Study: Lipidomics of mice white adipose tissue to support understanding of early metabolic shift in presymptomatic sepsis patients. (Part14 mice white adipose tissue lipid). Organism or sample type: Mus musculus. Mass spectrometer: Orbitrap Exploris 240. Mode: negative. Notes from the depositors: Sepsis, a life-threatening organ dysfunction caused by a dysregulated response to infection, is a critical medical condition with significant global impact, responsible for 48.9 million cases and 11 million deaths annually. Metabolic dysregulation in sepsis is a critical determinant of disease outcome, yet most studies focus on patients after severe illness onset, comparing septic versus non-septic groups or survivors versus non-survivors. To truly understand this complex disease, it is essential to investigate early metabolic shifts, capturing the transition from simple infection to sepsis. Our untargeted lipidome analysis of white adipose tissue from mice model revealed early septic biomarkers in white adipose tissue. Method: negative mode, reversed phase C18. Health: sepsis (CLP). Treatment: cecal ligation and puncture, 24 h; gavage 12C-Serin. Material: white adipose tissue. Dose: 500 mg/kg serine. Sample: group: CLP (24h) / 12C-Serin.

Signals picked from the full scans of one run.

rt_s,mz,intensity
614,1090.059,1.7e5
614,1127.168,1.5e5
614,1018.510,1.3e5
614,204.974,1.3e5
615,210.950,6.7e5
615,879.143,3.2e5
615,229.874,2.4e5
615,1001.172,2.4e5
615,512.166,2.1e5
615,1096.525,2.0e5
615,346.018,1.8e5
615,883.556,1.2e5
615,1034.555,1.1e5
615,1007.166,6.1e5
615,1073.095,4.5e5
615,1100.088,4.4e5
615,1075.093,4.0e5
615,493.242,3.9e5
615,341.049,2.6e5
615,1089.506,1.7e5
615,1013.201,1.7e5
615,914.552,1.7e5
615,596.101,1.5e5
615,308.908,1.5e5
615,1111.123,1.5e5
615,962.554,1.4e5
615,921.150,1.3e5
616,803.105,6.3e5
616,1102.088,5.1e5
616,1037.117,4.6e5
616,1036.117,4.1e5
616,1080.191,3.9e5
616,1003.170,2.7e5
616,821.565,2.6e5
616,1030.189,2.5e5
616,847.581,2.3e5
616,1021.518,2.0e5
616,1035.566,1.8e5
616,1072.168,1.8e5
616,239.903,1.5e5
616,1105.084,1.4e5
616,1110.121,1.3e5
617,221.025,5.1e5
617,1028.536,4.4e5
617,1090.508,2.3e5
617,888.550,2.1e5
617,1071.168,1.5e5
617,960.549,8.0e5
617,970.192,4.6e5
617,822.562,2.4e5
617,1011.204,1.8e5
617,608.526,1.7e5
617,944.571,1.6e5
617,231.932,1.5e5
617,915.561,1.4e5
617,950.525,1.3e5
617,1097.528,1.2e5
618,820.562,4.7e5
618,966.565,4.1e5
618,299.002,3.3e5
618,882.553,2.6e5
618,1029.539,2.4e5
618,1158.495,1.5e5
618,1044.510,1.1e5
620,271.921,2.0e5
620,716.523,8.7e5
620,256.955,5.2e5
620,239.949,4.0e5
620,225.897,3.1e5
620,1089.161,1.8e5
620,957.121,1.2e5
621,1139.154,2.9e5
621,252.997,1.3e5
621,1143.153,1.2e5
622,953.121,4.3e5
622,856.606,2.7e5
623,751.458,4.8e5
623,935.111,2.2e5
623,1063.137,1.8e5
623,1062.139,1.6e5
623,795.465,1.4e5
624,679.496,8.3e5
624,760.354,7.8e5
624,747.484,3.9e5
624,1090.159,1.9e5
624,1142.155,1.6e5
624,696.486,1.4e5
624,1061.139,1.2e5
624,1206.060,1.2e5
624,754.320,6.1e5
624,261.892,2.9e5
624,678.499,2.2e5
624,770.382,1.6e5
624,796.330,1.4e5
624,773.332,1.3e5
624,804.361,1.1e5
627,936.110,5.0e5
627,946.135,1.2e5
628,917.185,4.3e5
628,1021.199,2.1e5
628,926.080,5.6e5
628,924.076,3.2e5
628,922.078,2.8e5
628,918.051,1.2e5
629,1006.124,4.0e5
629,996.085,3.3e5
629,923.078,2.7e5
629,978.159,2.0e5
629,1023.203,1.6e5
630,986.047,3.4e5
630,903.152,2.7e5
630,932.108,2.1e5
631,977.161,1.9e5
631,945.183,1.7e5
631,943.184,1.3e5
631,912.205,1.2e5
632,1142.085,6.2e5
632,1085.128,4.5e5
632,728.108,2.0e5
632,502.859,1.7e5
632,819.156,7.5e5
632,908.208,7.4e5
633,911.205,2.1e5
633,462.116,2.0e5
633,1186.124,1.5e5
633,790.144,1.5e5
633,1071.214,1.3e5
633,1160.147,1.2e5
633,1163.204,1.2e5
634,203.082,3.5e5
634,1102.116,3.3e5
634,1113.149,3.3e5
634,1131.116,2.5e5
634,201.071,2.0e5
634,804.198,1.8e5
634,729.106,1.6e5
634,507.121,1.6e5
634,1194.155,1.5e5
634,294.885,1.3e5
634,1047.239,4.1e5
634,1141.085,3.6e5
634,1168.118,3.5e5
634,461.116,3.3e5
634,1070.144,3.0e5
634,727.107,2.9e5
634,1069.215,2.9e5
634,1147.198,2.2e5
634,1043.175,1.8e5
634,434.872,1.6e5
634,789.144,1.6e5
634,1208.168,1.6e5
634,1067.220,1.4e5
634,248.900,1.3e5
635,907.207,6.7e5
635,1071.143,3.8e5
635,1176.152,3.2e5
635,910.206,2.6e5
635,1140.228,2.2e5
635,789.612,1.8e5
635,1109.176,1.7e5
635,1017.153,1.5e5
635,638.833,1.5e5
635,1080.172,4.7e5
635,1079.172,3.7e5
635,1026.439,2.1e5
635,1056.244,2.0e5
635,1059.231,1.8e5
635,876.145,1.7e5
635,1165.201,1.4e5
635,1195.155,1.2e5
636,241.056,9.6e5
636,1027.392,3.2e5
636,1050.252,2.9e5
636,902.513,2.8e5
636,1193.156,2.6e5
636,1102.210,2.5e5
636,1082.170,1.8e5
636,1070.216,1.8e5
636,320.886,1.8e5
636,810.525,1.4e5
636,576.863,1.3e5
637,203.087,9.1e5
637,225.025,7.1e5
637,834.526,6.8e5
637,1145.083,3.9e5
637,1112.150,3.1e5
637,1137.245,3.0e5
637,1048.236,1.8e5
637,1110.176,1.7e5
637,729.177,1.7e5
637,227.495,1.5e5
637,224.027,9.4e5
637,1165.124,5.6e5
637,1140.082,3.5e5
637,1175.153,3.5e5
637,203.074,2.9e5
637,1103.117,2.8e5
637,1106.031,1.8e5
637,1108.172,1.8e5
637,1192.157,1.7e5
